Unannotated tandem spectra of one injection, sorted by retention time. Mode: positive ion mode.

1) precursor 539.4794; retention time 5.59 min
Mz = [59.059, 59.064, 88.107, 137.097, 261.108, 522.411, 539.487];
intensity = [10, 28, 25, 31, 21, 76, 100];

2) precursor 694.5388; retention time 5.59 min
Mz = [579.535, 677.494, 694.541];
intensity = [100, 4, 48];

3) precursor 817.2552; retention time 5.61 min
Mz = [59.065, 184.072, 185.076, 219.174, 308.130, 526.263, 688.385, 688.404, 744.444, 744.481, 744.509, 758.573, 759.508, 759.553, 778.530, 802.545];
intensity = [9, 24, 8, 100, 20, 7, 62, 16, 57, 32, 12, 49, 16, 25, 41, 34];

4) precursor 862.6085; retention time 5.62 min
Mz = [184.073, 520.510, 602.520, 804.554, 844.616, 862.611];
intensity = [11, 4, 14, 100, 8, 36];

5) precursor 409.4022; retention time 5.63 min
Mz = [114.142, 149.022, 150.023, 150.029, 167.036, 280.149, 392.290, 392.309];
intensity = [15, 62, 6, 15, 19, 11, 100, 21];

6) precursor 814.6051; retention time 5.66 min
Mz = [184.073, 756.553, 814.605];
intensity = [10, 100, 25];

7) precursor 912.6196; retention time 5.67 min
Mz = [184.073, 854.568, 912.606];
intensity = [8, 100, 15];

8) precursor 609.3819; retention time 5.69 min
Mz = [59.065, 609.375];
intensity = [7, 100];

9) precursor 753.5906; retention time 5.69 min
Mz = [124.998, 184.073, 570.472, 694.442, 727.547, 736.572, 753.584];
intensity = [1, 20, 2, 4, 2, 1, 100];

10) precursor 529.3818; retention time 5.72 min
Mz = [469.366, 469.390, 529.387];
intensity = [100, 28, 33];

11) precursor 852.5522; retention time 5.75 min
Mz = [184.073, 647.500, 669.472, 669.495, 780.554, 793.472, 793.523, 794.535, 794.575, 834.595, 834.631, 834.673, 852.548];
intensity = [6, 2, 10, 7, 2, 14, 1, 2, 7, 17, 3, 1, 100];

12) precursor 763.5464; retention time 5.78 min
Mz = [184.073, 185.078, 622.500, 704.575, 705.578, 725.549, 725.571, 733.541, 763.547];
intensity = [20, 5, 10, 19, 100, 8, 7, 7, 39];

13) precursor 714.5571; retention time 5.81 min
Mz = [184.072, 542.490, 573.484, 666.479, 703.575];
intensity = [26, 22, 28, 28, 100];

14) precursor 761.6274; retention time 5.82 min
Mz = [184.072, 703.574, 761.624];
intensity = [18, 100, 17];

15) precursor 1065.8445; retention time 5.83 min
Mz = [184.070, 666.489, 703.568, 725.553, 726.558, 1065.834];
intensity = [12, 7, 100, 67, 4, 46];

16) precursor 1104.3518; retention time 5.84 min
Mz = [184.077, 703.562, 725.547, 725.574, 726.573, 779.507];
intensity = [14, 100, 99, 80, 98, 15];

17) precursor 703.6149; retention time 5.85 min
Mz = [125.000, 184.073, 685.563, 701.326];
intensity = [7, 100, 14, 6];

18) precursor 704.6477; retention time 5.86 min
Mz = [184.073, 185.076, 686.565];
intensity = [100, 30, 8];

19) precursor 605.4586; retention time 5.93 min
Mz = [59.060, 59.070, 59.080, 605.461];
intensity = [5, 5, 6, 100];

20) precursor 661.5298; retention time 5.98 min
Mz = [264.255, 264.266, 280.264, 502.496, 520.504, 600.474, 643.514, 661.534];
intensity = [7, 6, 7, 26, 61, 6, 18, 100];

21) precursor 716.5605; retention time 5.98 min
Mz = [184.073, 264.266, 506.496, 518.497, 536.501, 554.496, 573.492, 575.505, 698.557, 698.599, 716.560];
intensity = [16, 7, 3, 16, 14, 2, 2, 5, 36, 3, 100];

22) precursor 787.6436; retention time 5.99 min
Mz = [184.073, 729.589, 787.640];
intensity = [16, 100, 10];

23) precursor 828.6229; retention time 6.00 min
Mz = [623.501, 645.485, 769.477, 770.565];
intensity = [9, 84, 100, 16];

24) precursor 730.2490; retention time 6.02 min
Mz = [124.998, 184.072, 185.075, 712.589, 728.270];
intensity = [5, 100, 11, 6, 5];

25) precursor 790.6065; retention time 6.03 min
Mz = [184.072, 369.352, 732.554, 790.604];
intensity = [11, 6, 100, 37];

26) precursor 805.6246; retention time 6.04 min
Mz = [184.072, 478.320, 621.490, 622.487, 746.489, 782.567, 803.997, 805.614];
intensity = [41, 2, 2, 4, 9, 2, 8, 100];

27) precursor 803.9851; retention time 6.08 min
Mz = [184.076, 185.075, 185.081, 413.256, 621.465, 745.472, 745.500, 782.552, 782.573, 783.545, 783.568, 783.595, 784.589, 785.597];
intensity = [100, 21, 15, 14, 9, 18, 18, 13, 31, 63, 25, 73, 38, 6];

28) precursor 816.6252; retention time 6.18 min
Mz = [184.072, 758.565, 816.620];
intensity = [11, 100, 22];

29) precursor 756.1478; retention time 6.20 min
Mz = [184.073];
intensity = [100];

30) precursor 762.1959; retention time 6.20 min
Mz = [184.072, 185.075, 186.077, 187.083, 760.577];
intensity = [100, 41, 33, 6, 4];

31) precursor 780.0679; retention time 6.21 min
Mz = [184.072, 185.076, 478.327, 575.501, 597.484, 721.479, 758.565, 759.573, 760.571];
intensity = [62, 6, 5, 4, 45, 81, 84, 100, 80];

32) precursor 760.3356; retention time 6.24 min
Mz = [184.073, 185.076, 186.077];
intensity = [100, 29, 10];

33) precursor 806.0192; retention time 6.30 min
Mz = [146.980, 184.073, 185.077, 504.351, 601.504, 621.487, 622.467, 623.501, 747.494, 747.572, 780.558, 781.561, 784.583, 785.586, 786.583, 803.948];
intensity = [4, 71, 5, 4, 6, 5, 4, 55, 75, 19, 5, 5, 80, 100, 50, 5];

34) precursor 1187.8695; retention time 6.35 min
Mz = [184.072, 747.487, 748.500, 784.583, 785.580, 785.611, 806.565, 807.567, 809.591, 1187.866];
intensity = [4, 8, 4, 81, 29, 4, 100, 49, 4, 67];

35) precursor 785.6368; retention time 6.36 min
Mz = [124.999, 184.072, 185.075, 783.081];
intensity = [8, 100, 42, 17];

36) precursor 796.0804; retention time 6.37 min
Mz = [184.073, 623.500, 624.513, 747.496, 748.483, 748.513, 784.585, 785.586, 796.074];
intensity = [58, 13, 4, 17, 10, 5, 100, 85, 30];

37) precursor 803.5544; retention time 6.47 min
Mz = [184.074, 185.071, 185.086, 220.183, 620.508, 744.514, 744.555, 745.574, 745.621, 773.561, 784.588, 785.590, 796.590, 803.564];
intensity = [12, 1, 2, 2, 1, 2, 4, 22, 7, 4, 8, 3, 1, 100];

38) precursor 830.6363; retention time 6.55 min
Mz = [184.073, 647.493, 771.493, 772.579];
intensity = [14, 6, 7, 100];

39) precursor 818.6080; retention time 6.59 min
Mz = [184.073, 760.584, 818.608];
intensity = [21, 78, 100];

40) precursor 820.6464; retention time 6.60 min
Mz = [184.073, 185.076, 761.583, 762.590];
intensity = [34, 6, 17, 100];

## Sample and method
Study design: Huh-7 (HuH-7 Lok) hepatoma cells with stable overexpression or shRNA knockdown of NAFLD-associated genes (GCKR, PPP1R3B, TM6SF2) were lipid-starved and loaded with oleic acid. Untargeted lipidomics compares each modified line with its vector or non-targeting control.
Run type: pooled QC
Method: positive mode QTOF lipidomics
Title: Metabolomics Workbench ST000678 - GNPS - Functional genomics study on Non Alcoholic fatty liver disease (NAFLD)
